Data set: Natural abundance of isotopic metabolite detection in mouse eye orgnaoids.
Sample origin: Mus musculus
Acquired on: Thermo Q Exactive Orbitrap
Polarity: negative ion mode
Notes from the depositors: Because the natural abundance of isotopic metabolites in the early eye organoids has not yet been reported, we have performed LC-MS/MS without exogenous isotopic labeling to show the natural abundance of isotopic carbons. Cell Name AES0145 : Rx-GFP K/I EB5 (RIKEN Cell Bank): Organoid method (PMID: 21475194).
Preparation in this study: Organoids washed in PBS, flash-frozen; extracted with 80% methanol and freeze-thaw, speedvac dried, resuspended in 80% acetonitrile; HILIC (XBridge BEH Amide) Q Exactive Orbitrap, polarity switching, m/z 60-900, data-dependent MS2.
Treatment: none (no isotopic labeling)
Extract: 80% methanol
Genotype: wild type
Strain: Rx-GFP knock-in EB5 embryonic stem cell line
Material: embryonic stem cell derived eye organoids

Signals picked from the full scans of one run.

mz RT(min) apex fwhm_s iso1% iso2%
247.1550 3.45 4.9e4 12 - -
180.0595 3.45 4.5e4 12 - -
159.0662 3.48 2.3e5 17 - -
497.1670 3.48 1.7e5 8 - -
112.9823 3.48 1.6e5 13 - -
150.0019 3.48 1.2e5 13 - -
222.9124 3.48 1.1e5 5 - -
150.0560 3.48 1.1e5 25 - -
108.0458 3.48 1.0e5 10 - -
249.0772 3.48 9.0e4 8 - -
243.1601 3.48 7.1e4 7 - -
155.0826 3.48 5.7e4 25 - -
299.0029 3.48 5.5e4 18 - -
181.0718 3.48 5.2e4 25 - -
130.1270 3.48 5.2e4 27 - -
166.0623 3.48 4.7e4 22 - -
94.0305 3.48 4.6e4 20 - -
174.0560 3.51 2.4e5 7 - -
179.0713 3.51 1.4e5 10 - -
222.1134 3.51 1.4e5 7 - -
318.7373 3.51 1.3e5 20 - -
136.0404 3.51 1.1e5 13 - -
127.0400 3.51 9.8e4 25 - -
99.0096 3.51 8.0e4 8 - -
124.9914 3.51 4.9e4 8 - -
201.0769 3.51 4.5e4 7 - -
121.0328 3.51 4.0e4 15 - -
449.1506 3.54 2.3e5 10 - -
241.0719 3.54 2.2e5 8 - -
167.0615 3.54 2.0e5 8 - -
180.0337 3.54 1.4e5 7 - -
233.1757 3.54 1.3e5 12 - -
112.0404 3.54 1.2e5 94 - -
554.2904 3.54 7.6e4 7 - -
137.0356 3.54 7.5e4 17 - -
181.0771 3.54 6.6e4 8 - -
94.0395 3.54 6.2e4 28 - -
283.1914 3.54 6.1e4 17 - -
219.0874 3.54 5.8e4 10 - -
331.1763 3.54 5.6e4 12 - -
180.1030 3.54 5.5e4 8 - -
227.1652 3.56 1.4e5 12 - -
235.1549 3.56 8.8e4 10 - -
506.2889 3.59 1.9e5 13 - -
94.9813 3.59 1.1e5 27 - -
160.0610 3.59 1.0e5 22 - -
123.0451 3.59 6.6e4 20 - -
302.0355 3.59 6.5e4 7 - -
229.1080 3.59 4.9e4 10 - -
88.0045 3.59 4.7e4 13 - -
102.0202 3.59 4.3e4 15 - -
61.0204 3.62 3.5e5 12 - -
109.0406 3.62 2.2e5 13 - -
172.9579 3.62 1.4e5 23 - -
177.0920 3.62 1.3e5 8 - -
97.0416 3.62 1.1e5 30 - -
261.1340 3.62 7.6e4 15 - -
89.0350 3.62 6.6e4 22 - -
199.0611 3.62 5.6e4 15 - -
181.0541 3.62 5.3e4 8 - -
110.0359 3.62 4.3e4 13 - -
142.0410 3.62 3.7e4 12 - -
213.1495 3.65 5.5e5 8 - -
89.0279 3.65 4.2e5 13 - -
746.5169 3.65 3.2e5 5 55 -
239.0325 3.65 3.2e5 8 - -
92.9287 3.65 2.9e5 7 - -
748.5346 3.65 1.9e5 8 - -
94.9258 3.65 1.7e5 10 - -
315.2542 3.65 1.4e5 7 - -
189.1133 3.65 1.1e5 10 - -
89.0156 3.65 9.4e4 13 - -
267.1236 3.65 8.6e4 10 - -
327.1449 3.65 8.4e4 10 - -
148.0438 3.65 7.8e4 28 - -
145.0511 3.65 3.5e4 10 - -
161.0744 3.65 3.5e4 17 - -
211.0103 3.68 6.6e5 7 - -
89.0223 3.68 5.2e5 27 - -
202.9671 3.68 3.9e5 7 - -
204.9641 3.68 2.7e5 7 - -
110.9756 3.68 2.4e5 7 - -
89.0028 3.68 2.3e5 30 - -
187.1339 3.68 1.8e5 12 - -
842.5987 3.68 1.7e5 7 49 -
720.5020 3.68 1.5e5 8 - -
88.9373 3.68 1.0e5 15 - -
130.0826 3.68 1.0e5 23 - -
89.0346 3.68 8.2e4 8 - -
129.0180 3.68 5.9e4 18 - -
237.1080 3.68 4.3e4 10 - -
209.1546 3.70 7.5e5 8 - -
165.0557 3.70 5.8e5 5 - -
154.0145 3.70 5.0e5 5 - -
790.5672 3.70 4.9e5 7 42 15
171.1026 3.70 4.8e5 7 - -
201.1131 3.70 4.7e5 7 - -
120.0124 3.70 4.7e5 8 - -
173.1183 3.70 4.6e5 7 - -
172.0404 3.70 4.0e5 8 - -
164.0353 3.70 3.9e5 8 - -
185.1183 3.70 3.2e5 7 - -
128.0717 3.70 3.2e5 72 - -
816.5804 3.70 3.1e5 7 49 -
148.9558 3.70 3.0e5 5 - -
199.1339 3.70 3.0e5 7 - -
158.9773 3.70 2.9e5 7 - -
159.1027 3.70 2.9e5 7 - -
393.1969 3.70 2.7e5 7 - -
243.1237 3.70 2.7e5 8 - -
160.9744 3.70 2.5e5 7 - -
788.5519 3.70 2.3e5 5 32 -
844.6152 3.70 2.3e5 7 44 -
215.1650 3.70 2.3e5 7 - -
227.1287 3.70 2.2e5 7 - -
149.0607 3.70 2.2e5 7 - -
211.0586 3.70 2.2e5 5 - -
163.0765 3.70 2.1e5 7 - -
270.9542 3.70 1.9e5 7 - -
818.5956 3.70 1.7e5 8 51 -
257.1393 3.70 1.7e5 8 - -
241.1445 3.70 1.6e5 7 - -
141.0921 3.70 1.6e5 12 - -
272.9514 3.70 1.4e5 7 - -
265.0747 3.70 1.3e5 8 - -
203.1291 3.70 1.2e5 8 - -
241.1081 3.70 1.2e5 7 - -
201.1495 3.70 1.1e5 17 - -
110.0246 3.70 1.0e5 13 - -
213.1131 3.70 9.7e4 7 - -
814.5650 3.70 9.5e4 7 - -
526.2572 3.70 9.4e4 12 - -
110.9580 3.70 9.2e4 7 - -
288.9252 3.70 9.1e4 5 - -
199.0975 3.70 8.6e4 8 - -
227.0326 3.70 8.5e4 5 - -
118.0298 3.70 7.8e4 32 - -
171.0663 3.70 7.7e4 15 - -
152.0717 3.70 7.6e4 12 - -
740.5272 3.70 6.6e4 7 - -
217.1086 3.70 6.2e4 10 - -
149.0647 3.70 6.1e4 20 - -
131.0843 3.70 5.5e4 22 - -
265.1410 3.70 5.1e4 27 - -
115.0763 3.73 5.6e5 15 - -
742.5427 3.73 1.3e5 7 - -
127.0764 3.73 1.3e5 8 - -
714.5120 3.73 1.2e5 7 37 -
183.0662 3.73 1.0e5 10 - -
130.0830 3.73 8.4e4 7 - -
203.0298 3.73 7.3e4 22 - -
231.0359 3.73 6.5e4 22 - -
173.0819 3.73 5.2e4 17 - -
862.5595 3.73 4.3e4 8 - -
101.0613 3.76 4.7e5 8 - -
709.1128 3.84 3.3e4 10 - -
108.9018 3.87 5.5e4 7 - -
130.0823 3.87 4.6e4 16 - -
130.0606 3.90 2.9e5 12 - -
387.0978 3.90 4.9e4 14 - -
743.5458 3.90 4.6e4 12 - -
91.0226 3.96 3.8e5 18 - -
89.0017 3.96 1.1e5 7 - -
130.0824 4.02 4.4e4 16 - -
89.0474 4.11 1.9e5 28 - -
89.0349 4.11 8.3e4 10 - -
89.0014 4.11 6.8e4 10 - -
96.9706 4.16 3.8e4 26 - -
343.0373 4.16 3.6e4 14 - -
146.9659 4.19 6.2e5 30 - -
130.0510 4.19 7.0e4 23 - -
91.0510 4.25 7.7e5 26 - -
95.0258 4.25 2.9e5 44 - -
89.1133 4.25 1.4e5 19 - -
89.0185 4.25 5.0e4 14 - -
115.0399 4.28 7.6e5 7 - -
134.8946 4.28 6.8e4 19 - -
89.0159 4.28 6.3e4 19 - -
129.0192 4.28 5.0e4 9 - -
116.0675 4.28 4.5e4 40 - -
63.9925 4.28 4.5e4 19 - -
248.0718 4.34 3.4e4 35 - -
91.0510 4.40 7.6e5 9 - -
80.9171 4.40 6.7e5 14 - -
78.9191 4.40 6.7e5 12 - -
61.0204 4.40 3.8e5 5 - -
89.0023 4.40 2.2e5 24 - -
89.0437 4.40 9.5e4 26 - -
129.0192 4.40 6.6e4 7 - -
143.9914 4.40 6.6e4 45 - -
231.0358 4.40 4.2e4 29 - -
232.9751 4.40 3.5e4 26 - -
74.0248 4.43 3.3e5 28 - -
304.0786 4.43 1.6e5 35 - -
116.0628 4.43 6.3e4 16 - -
115.0036 4.43 5.4e4 50 - -
116.0672 4.43 4.7e4 36 - -
90.0310 4.43 3.3e4 16 - -
89.0481 4.45 1.6e5 5 - -
91.0510 4.48 7.0e5 14 - -
88.9358 4.48 9.9e4 19 - -
119.9469 4.48 5.4e4 50 - -
129.0192 4.57 5.9e4 12 - -
89.0356 4.66 6.7e4 12 - -
89.0031 4.68 1.6e5 20 - -
158.9888 4.68 1.3e5 56 - -
102.0647 4.68 1.1e5 53 - -
130.0510 4.68 1.0e5 26 - -
92.0261 4.68 6.6e4 22 - -
267.0001 4.68 4.0e4 14 - -
80.9654 4.68 3.9e4 56 - -
130.0691 4.68 3.4e4 10 - -
117.0749 4.71 4.1e5 70 - -
277.0594 4.71 1.9e5 56 - -
179.0381 4.71 1.5e5 54 - -
321.0093 4.71 1.5e5 26 - -
323.0072 4.71 1.3e5 36 - -
75.0088 4.71 1.2e5 58 - -
82.0301 4.71 8.9e4 47 - -
116.0627 4.71 8.0e4 34 - -
279.0566 4.71 7.4e4 56 - -
105.0460 4.71 6.5e4 14 - -
187.0013 4.71 6.2e4 63 - -
336.2228 4.71 6.1e4 56 - -
116.0755 4.71 5.3e4 93 - -
223.0498 4.71 4.8e4 30 - -
445.1869 4.71 4.6e4 47 - -
198.1499 4.71 4.4e4 56 - -
205.1595 4.71 4.3e4 54 - -
228.1182 4.71 3.9e4 58 - -
87.0204 4.71 3.4e4 54 - -
61.0203 4.74 4.3e5 24 - -
68.0141 4.74 2.0e5 47 - -
98.0256 4.74 1.8e5 58 - -
92.0261 4.74 1.1e5 8 - -
123.0562 4.74 1.0e5 49 - -
136.0403 4.74 9.3e4 68 - -
69.0094 4.74 7.4e4 52 - -
116.0673 4.74 6.1e4 30 - -
114.0195 4.74 5.2e4 64 - -
141.0117 4.74 4.7e4 24 - -
156.0013 4.74 3.5e4 52 - -
154.0621 4.74 3.5e4 54 - -
83.0253 4.77 6.5e5 10 - -
109.0406 4.77 3.4e5 12 - -
124.0515 4.77 3.0e5 8 - -
97.0416 4.77 1.8e5 10 - -
121.0406 4.77 1.3e5 51 - -
132.0566 4.77 1.2e5 12 - -
148.0517 4.77 1.1e5 10 - -
172.9579 4.77 1.1e5 44 - -
107.0365 4.77 1.0e5 12 - -
163.0625 4.77 6.8e4 15 - -
108.0569 4.77 6.3e4 8 - -
122.0358 4.77 5.5e4 8 - -
107.0254 4.77 5.0e4 7 - -
150.0671 4.77 4.6e4 12 - -
134.0723 4.77 4.4e4 8 - -
81.0460 4.77 3.4e4 7 - -
110.0359 4.80 7.0e4 15 - -
171.0672 4.80 5.9e4 12 - -
133.0519 4.80 5.3e4 20 - -
136.9912 4.80 4.3e4 61 - -
142.0409 4.80 3.8e4 52 - -
185.0762 4.85 2.4e5 58 - -
89.0156 4.85 1.2e5 17 - -
89.0338 4.85 8.4e4 17 - -
123.0483 4.85 8.2e4 51 - -
88.0045 4.85 4.9e4 58 - -
102.0202 4.85 4.8e4 54 - -
155.0826 4.85 4.3e4 47 - -
91.0317 4.88 3.3e5 19 - -
117.0192 4.88 1.8e5 56 - -
130.0821 4.88 9.5e4 46 - -
168.0580 4.88 8.0e4 12 - -
253.2171 4.88 7.7e4 59 - -
143.0347 4.88 7.0e4 52 - -
96.0099 4.88 6.8e4 56 - -
168.1237 4.88 4.3e4 17 - -
129.0771 4.88 4.2e4 42 - -
162.0560 4.88 4.1e4 52 - -
92.0585 4.88 3.9e4 49 - -
122.0246 4.91 9.5e4 32 - -
116.0352 4.91 8.1e4 58 - -
241.2171 4.91 6.8e4 58 - -
143.0211 4.91 5.9e4 56 - -
126.0560 4.91 5.5e4 72 - -
284.2674 4.91 5.3e4 58 - -
113.0606 4.91 4.2e4 39 - -
167.0656 4.94 3.6e5 59 - -
256.2361 4.94 1.3e5 59 - -
165.0322 4.94 1.1e5 56 - -
150.0867 4.94 7.5e4 52 - -
99.0460 4.94 7.2e4 46 - -
180.0876 4.94 5.6e4 54 - -
159.1025 4.94 5.5e4 46 - -
168.0073 4.94 4.6e4 10 - -
221.1042 4.94 4.6e4 51 - -
138.0196 4.94 4.5e4 58 - -
130.0474 4.94 4.3e4 36 - -
269.2121 4.94 4.0e4 51 - -
146.0247 4.94 3.9e4 52 - -
245.0971 4.94 3.5e4 51 - -
135.0504 4.97 6.4e4 92 - -
116.0759 4.97 6.4e4 46 - -
142.0694 4.97 4.7e4 27 - -
125.0356 4.99 2.2e5 85 - -
217.1651 4.99 1.7e5 52 - -
281.1633 4.99 6.8e4 42 - -
148.0711 4.99 6.0e4 54 - -
112.0552 4.99 4.3e4 52 - -
144.9673 5.02 5.7e4 35 - -
181.0718 5.02 5.5e4 49 - -
284.1138 5.02 4.6e4 34 - -
124.0515 5.05 3.4e5 7 - -
107.0365 5.05 1.4e5 15 - -
108.0569 5.05 9.7e4 22 - -
141.9236 5.05 7.5e4 49 - -
121.0524 5.05 6.3e4 8 - -
113.0243 5.05 6.1e4 56 - -
116.9284 5.05 5.6e4 52 - -
112.0475 5.05 3.8e4 44 - -
191.0562 5.05 3.8e4 52 - -
155.0017 5.08 6.4e5 59 - -
74.0248 5.08 4.3e5 44 - -
148.0615 5.08 3.8e5 70 12 -
89.1133 5.08 2.2e5 12 - -
85.0298 5.08 2.0e5 52 - -
244.1131 5.08 1.4e5 58 - -
281.2484 5.08 1.2e5 56 - -
89.0346 5.08 1.0e5 17 - -
112.0541 5.08 8.7e4 13 - -
247.1197 5.08 8.5e4 47 - -
203.0925 5.08 7.4e4 59 - -
238.9940 5.08 6.9e4 37 - -
89.0162 5.08 6.6e4 12 - -
66.0178 5.08 6.1e4 49 - -
113.0486 5.08 5.8e4 54 - -
298.1295 5.08 4.8e4 22 - -
130.0938 5.08 4.2e4 70 - -
103.0228 5.08 4.1e4 54 - -
121.0505 5.08 4.1e4 58 - -
100.0413 5.08 3.8e4 27 - -
92.0113 5.08 3.8e4 66 - -
184.0728 5.08 3.4e4 18 - -
132.0761 5.08 3.3e4 56 - -
266.1442 5.11 4.3e5 54 - -
61.0203 5.11 4.3e5 10 - -
249.9905 5.11 4.0e5 49 11 -
239.0770 5.11 3.8e5 58 - -
241.0828 5.11 3.3e5 56 - -
91.0316 5.11 2.9e5 10 - -
119.0169 5.11 2.8e5 59 - -
283.2640 5.11 2.8e5 56 - -
301.1040 5.11 1.8e5 52 15 -
358.0256 5.11 1.1e5 30 22 77
130.0913 5.11 9.5e4 66 - -
294.1754 5.11 8.7e4 51 - -
143.0712 5.11 7.7e4 52 - -
203.1496 5.11 7.3e4 52 - -
242.1759 5.11 6.8e4 46 - -
248.9965 5.11 6.3e4 46 - -
790.5661 5.11 6.0e4 49 - -
329.0990 5.11 4.8e4 39 - -
844.6146 5.11 4.7e4 30 - -
184.9858 5.11 4.2e4 37 - -
148.0799 5.11 3.7e4 52 - -
269.2484 5.11 3.6e4 36 - -
89.0476 5.13 2.8e5 25 - -
171.0274 5.13 1.9e5 72 - -
114.0654 5.13 7.6e4 49 - -
265.1407 5.13 7.0e4 46 - -
265.0747 5.13 5.4e4 37 - -
184.1341 5.13 5.4e4 44 - -
145.0794 5.13 4.7e4 54 - -
170.1020 5.13 4.2e4 54 - -
115.0494 5.13 4.0e4 58 - -
130.1277 5.13 3.9e4 41 - -
742.5426 5.13 3.7e4 35 61 -
136.0339 5.13 3.5e4 54 - -
279.2328 5.13 3.5e4 34 - -
320.9976 5.13 3.4e4 52 - -
116.9724 5.16 5.4e5 49 - -
92.9286 5.16 3.9e5 8 - -
94.9258 5.16 2.3e5 8 - -
132.9463 5.16 1.7e5 47 - -
118.9694 5.16 1.6e5 52 - -
108.9018 5.16 1.1e5 8 - -
146.9830 5.16 8.5e4 8 - -
110.8989 5.16 7.8e4 30 - -
134.9434 5.16 5.7e4 27 - -
96.9229 5.16 4.1e4 37 - -
345.1265 5.19 4.6e5 7 - -
169.0118 5.19 1.9e5 34 - -
344.1301 5.19 1.2e5 10 - -
112.0404 5.19 1.0e5 59 - -
145.0514 5.19 1.0e5 7 - -
135.0677 5.19 8.7e4 56 - -
163.0627 5.19 8.1e4 18 - -
161.0820 5.19 7.1e4 46 - -
